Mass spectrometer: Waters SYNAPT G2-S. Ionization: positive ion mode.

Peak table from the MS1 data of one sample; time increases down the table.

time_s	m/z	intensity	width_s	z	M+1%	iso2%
603	162.069	1.6e3	14	-	-	-
603	415.255	4.8e2	64	-	-	-
605	102.047	1.1e3	11	-	-	-
605	245.110	7.3e2	11	-	-	-
611	752.256	8.6e2	38	-	-	-
611	982.313	7.9e2	45	-	-	-
611	145.090	5.1e2	49	-	-	-
613	241.124	7.8e2	36	-	-	-
613	383.222	5.8e2	10	-	-	-
615	610.197	1.2e3	188	-	-	-
615	258.105	9.0e2	18	-	-	-
615	516.249	5.4e2	62	-	-	-
617	186.052	8.7e2	105	-	-	-
617	364.321	6.7e2	19	-	-	-
617	133.078	5.7e2	13	-	-	-
619	146.085	5.0e2	15	-	-	-
621	365.106	7.7e2	26	-	-	-
624	612.195	5.5e2	81	-	-	-
628	218.181	1.1e3	26	-	-	-
630	174.069	1.0e3	11	-	-	-
630	980.312	7.4e2	32	-	-	-
630	432.283	5.1e2	64	-	-	-
632	234.092	1.8e3	11	-	-	-
634	371.227	6.6e2	62	-	-	-
634	520.339	5.3e2	137	-	-	-
634	241.124	5.1e2	13	-	-	-
637	906.298	1.1e3	22	-	-	-
637	710.228	7.8e2	17	1	52	-
637	371.328	5.6e2	20	-	-	-
637	138.048	5.5e2	86	-	-	-
639	343.295	9.1e2	51	-	-	-
639	308.089	7.9e2	13	-	-	-
639	277.089	5.3e2	10	-	-	-
639	333.082	4.8e2	11	-	-	-
641	110.064	7.6e2	32	-	-	-
643	240.227	2.8e3	70	1	21	-
643	835.270	8.3e2	13	-	-	-
643	156.070	7.7e2	18	-	-	-
643	288.250	5.9e2	80	-	-	-
643	234.144	5.8e2	16	-	-	-
643	515.243	5.1e2	44	-	-	-
645	611.202	6.0e2	36	-	-	-
647	129.131	1.6e3	9	-	-	-
647	271.126	4.8e2	11	-	-	-
650	981.319	5.8e2	17	-	-	-
650	818.383	5.4e2	30	-	-	-
650	89.052	4.7e2	53	-	-	-
652	348.070	2.0e3	6	-	-	-
652	258.106	1.8e3	19	-	-	-
652	150.105	1.1e3	220	-	-	-
652	104.099	7.1e2	32	-	-	-
652	652.426	6.9e2	11	-	-	-
652	130.152	4.7e2	94	-	-	-
654	686.212	9.5e2	18	-	-	-
654	617.062	8.2e2	32	-	-	-
654	59.053	6.0e2	26	-	-	-
654	195.115	4.7e2	45	-	-	-
656	183.187	1.1e3	51	-	-	-
656	327.200	8.4e2	130	-	-	-
663	833.268	1.8e3	19	-	-	-
663	231.246	4.9e2	18	-	-	-
665	218.181	1.2e3	60	-	-	-
665	476.311	6.5e2	130	-	-	-
667	144.095	9.8e2	47	-	-	-
671	907.301	4.8e2	18	-	-	-
675	261.126	7.4e2	37	-	-	-
675	909.286	5.1e2	49	-	-	-
677	227.218	1.6e3	37	-	-	-
677	952.554	6.6e2	17	-	-	-
677	239.145	5.1e2	96	-	-	-
679	857.692	8.8e2	16	-	-	-
679	245.230	7.8e2	39	-	-	-
680	305.155	8.9e2	51	-	-	-
680	349.182	5.4e2	86	-	-	-
682	84.073	1.2e3	53	-	-	-
682	779.541	8.4e2	28	-	-	-
682	318.278	6.9e2	176	-	-	-
682	388.253	6.3e2	11	-	-	-
682	365.105	5.6e2	37	-	-	-
682	562.354	5.5e2	58	-	-	-
682	320.292	5.0e2	51	-	-	-
684	129.131	5.1e3	37	1	11	-
684	146.158	3.3e3	56	-	-	-
684	612.196	5.5e2	72	-	-	-
684	111.084	4.7e2	55	-	-	-
688	112.104	3.8e3	34	1	10	-
688	439.146	2.0e3	13	-	-	-
688	215.218	8.7e2	17	-	-	-
688	455.121	6.4e2	26	-	-	-
690	72.073	1.9e3	47	-	-	-
690	203.217	1.2e3	32	-	-	-
690	348.323	5.4e2	24	-	-	-
690	217.099	5.1e2	51	-	-	-
692	346.309	9.4e2	33	-	-	-
694	230.243	1.3e3	196	-	-	-
694	262.147	7.7e2	24	-	-	-
694	714.743	6.4e2	9	-	-	-
696	232.135	1.0e3	32	-	-	-
696	501.289	4.9e2	37	-	-	-
699	751.253	1.9e3	188	-	-	-
699	781.723	5.6e2	15	-	-	-
701	186.051	7.3e2	134	-	-	-
701	212.234	6.3e2	18	-	-	-
703	955.222	7.8e2	32	-	-	-
703	781.628	7.3e2	22	-	-	-
705	611.200	6.7e2	35	-	-	-
707	227.218	1.5e3	11	-	-	-
707	833.263	8.9e2	45	-	-	-
709	779.623	1.2e3	9	-	-	-
709	326.377	8.3e2	37	-	-	-
714	348.326	6.6e2	92	-	-	-
714	316.283	5.1e2	82	-	-	-
714	211.102	5.0e2	62	-	-	-
716	716.417	5.7e2	21	-	-	-
718	832.267	1.6e3	30	-	-	-
718	182.981	1.2e3	32	-	-	-
718	254.935	6.2e2	36	-	-	-
718	252.154	5.6e2	11	-	-	-
718	835.173	5.6e2	17	-	-	-
720	236.923	2.2e3	38	-	-	-
720	256.924	8.2e2	15	-	-	-
720	200.992	6.3e2	61	-	-	-
720	260.961	6.2e2	22	-	-	-
720	316.893	5.5e2	17	-	-	-
722	158.944	5.2e3	30	-	-	-
722	258.106	1.3e3	43	-	-	-
722	775.369	1.2e3	17	-	-	-
722	269.182	8.9e2	86	-	-	-
722	343.295	7.7e2	90	-	-	-
722	723.879	6.3e2	22	-	-	-
722	596.211	6.0e2	15	-	-	-
725	176.955	1.6e3	26	-	-	-
725	723.679	1.3e3	15	-	-	-
725	779.445	1.2e3	37	-	-	-
725	907.291	8.0e2	34	-	-	-
727	714.654	1.2e3	15	-	-	-
727	617.063	9.5e2	39	-	-	-
729	166.100	1.2e3	84	-	-	-
729	59.053	5.2e2	54	-	-	-
729	241.231	5.2e2	35	-	-	-
731	857.290	2.0e3	13	-	-	-
731	346.311	6.4e2	13	-	-	-
731	846.086	6.1e2	28	-	-	-
731	779.996	4.7e2	20	-	-	-
733	613.174	1.2e3	18	-	-	-
733	781.539	6.6e2	45	-	-	-
733	717.818	6.6e2	8	-	-	-
733	835.265	6.2e2	53	-	-	-
735	952.889	1.1e3	17	-	-	-
735	300.287	5.6e2	24	-	-	-
738	1071.371	6.0e2	15	-	-	-
738	859.592	5.6e2	24	-	-	-
740	714.740	1.7e3	28	-	-	-
740	952.438	6.0e2	32	-	-	-
740	239.144	5.5e2	69	-	-	-
744	857.505	8.7e2	20	-	-	-
744	211.103	6.3e2	22	-	-	-
744	104.099	5.1e2	45	-	-	-
749	184.067	8.9e2	31	-	-	-
749	859.792	7.6e2	19	-	-	-
749	834.265	6.8e2	37	-	-	-
749	907.297	6.1e2	13	-	-	-
751	316.282	5.1e2	22	-	-	-
753	779.355	1.2e3	45	-	-	-
753	783.353	9.9e2	31	-	-	-
753	723.750	9.4e2	15	-	-	-
755	714.660	1.7e3	30	-	-	-
755	769.262	1.1e3	22	-	-	-
755	678.637	1.1e3	13	-	-	-
755	714.494	1.1e3	22	3	141	-
757	952.779	1.4e3	32	-	-	-
757	371.230	7.4e2	17	-	-	-
757	415.256	5.0e2	17	-	-	-
759	779.723	2.2e3	15	-	-	-
759	432.283	4.9e2	20	-	-	-
762	952.432	7.5e2	17	-	-	-
762	520.339	5.3e2	13	-	-	-
764	779.903	1.5e3	24	-	-	-
764	781.447	8.2e2	23	-	-	-
764	716.407	7.8e2	21	3	92	-
766	857.192	1.6e3	30	-	-	-
766	759.237	1.0e3	9	-	-	-
766	268.259	8.4e2	86	-	-	-
766	775.592	7.6e2	15	-	-	-
768	857.795	1.4e3	30	-	-	-
768	130.151	5.2e2	37	-	-	-
770	714.572	1.5e3	28	-	-	-
770	835.015	1.2e3	15	-	-	-
770	659.759	9.6e2	13	-	-	-
770	476.312	6.3e2	41	-	-	-
770	717.824	6.3e2	19	-	-	-
770	769.076	4.9e2	21	-	-	-
772	775.517	1.0e3	43	-	-	-
775	846.192	6.6e2	17	-	-	-
775	211.101	5.6e2	20	-	-	-
777	714.906	1.1e3	19	-	-	-
777	859.692	1.1e3	30	-	-	-
779	283.172	7.0e2	28	-	-	-
781	781.624	1.1e3	11	-	-	-
781	362.369	8.4e2	41	-	-	-
781	775.301	7.8e2	28	-	-	-
781	939.771	6.2e2	22	-	-	-
783	939.985	1.1e3	21	-	-	-
783	1071.492	1.0e3	24	-	-	-
783	857.901	8.3e2	15	-	-	-
783	611.197	6.3e2	48	-	-	-
785	952.549	2.1e3	18	-	-	-
788	779.728	1.9e3	13	-	-	-
788	781.445	1.2e3	11	-	-	-
788	955.097	1.0e3	13	-	-	-
790	861.189	7.5e2	20	-	-	-
790	212.232	7.0e2	19	-	-	-
792	857.393	3.6e3	33	-	-	-
792	939.996	6.7e2	28	-	-	-
794	779.818	1.8e3	35	-	-	-
794	685.222	1.1e3	49	-	-	-
794	723.747	1.0e3	33	-	-	-
796	952.445	1.8e3	6	-	-	-
798	779.995	1.2e3	17	-	-	-
798	775.591	9.1e2	26	-	-	-
798	955.004	8.6e2	19	-	-	-
802	857.791	1.6e3	41	-	-	-
802	752.258	9.0e2	142	-	-	-
802	724.019	8.6e2	20	-	-	-
805	779.270	1.2e3	17	-	-	-
805	1074.247	1.2e3	18	-	-	-
805	1072.003	1.1e3	11	-	-	-
807	775.371	1.2e3	30	-	-	-
809	769.351	1.1e3	15	-	-	-
809	227.218	1.0e3	90	-	-	-
811	1071.748	1.1e3	37	-	-	-
814	834.943	1.6e3	35	-	-	-
814	954.775	9.4e2	33	-	-	-
814	955.329	8.3e2	13	-	-	-
816	781.534	1.5e3	28	-	-	-
816	714.992	1.2e3	28	-	-	-
816	272.255	1.1e3	265	-	-	-
816	940.103	6.0e2	23	-	-	-
818	1076.613	1.5e3	19	-	-	-
818	327.199	6.3e2	91	-	-	-
820	954.991	1.2e3	37	-	-	-
820	164.121	1.2e3	140	-	-	-
820	781.353	1.2e3	35	-	-	-
820	203.217	9.2e2	32	-	-	-
820	283.171	6.8e2	23	-	-	-
822	1071.489	1.3e3	25	-	-	-
822	846.290	8.4e2	23	-	-	-
828	857.800	1.4e3	11	-	-	-
828	275.204	1.3e3	76	-	-	-
828	845.891	1.2e3	20	-	-	-
828	859.392	1.1e3	26	-	-	-
828	84.073	9.8e2	85	-	-	-
830	952.438	2.1e3	15	-	-	-
830	857.092	1.2e3	11	-	-	-
830	861.792	1.1e3	28	-	-	-
830	834.864	9.4e2	16	-	-	-
830	239.218	8.8e2	34	-	-	-
832	781.443	1.4e3	48	-	-	-
832	859.793	1.4e3	48	-	-	-
832	835.018	1.2e3	17	-	-	-
833	857.493	2.8e3	76	-	-	-
833	952.885	1.7e3	63	-	-	-
833	759.242	9.9e2	12	-	-	-
833	904.433	8.1e2	13	-	-	-
835	952.995	1.6e3	63	-	-	-
838	723.816	1.9e3	14	-	-	-
838	775.524	1.3e3	54	-	-	-
842	1071.246	1.3e3	22	-	-	-
844	714.492	1.9e3	41	2	45	-
846	769.259	1.2e3	26	-	-	-
848	775.303	1.3e3	35	-	-	-
851	714.909	1.8e3	31	-	-	-
851	775.444	1.4e3	15	-	-	-
851	861.593	1.2e3	26	-	-	-
851	1073.994	1.0e3	18	-	-	-
855	846.088	1.1e3	15	-	-	-
857	779.994	1.5e3	60	-	-	-
859	952.214	2.0e3	35	-	-	-
859	715.076	8.8e2	27	-	-	-
861	859.493	2.0e3	50	-	-	-
861	779.905	1.8e3	46	-	-	-
861	861.289	1.0e3	20	-	-	-
861	1079.115	9.6e2	19	-	-	-
865	857.192	2.2e3	53	2	128	-
865	857.897	1.9e3	49	-	-	-
865	845.990	1.7e3	30	-	-	-
865	957.437	1.5e3	27	-	-	-
866	779.722	3.0e3	65	-	-	-
866	835.171	1.3e3	13	-	-	-
868	1074.632	1.4e3	27	-	-	-
872	952.664	3.5e3	32	-	-	-
875	779.814	3.1e3	25	-	-	-
878	1071.624	2.6e3	49	-	-	-
878	956.995	1.3e3	20	-	-	-
882	1074.494	1.5e3	36	-	-	-
882	1077.119	1.2e3	30	-	-	-
882	857.090	1.1e3	26	-	-	-
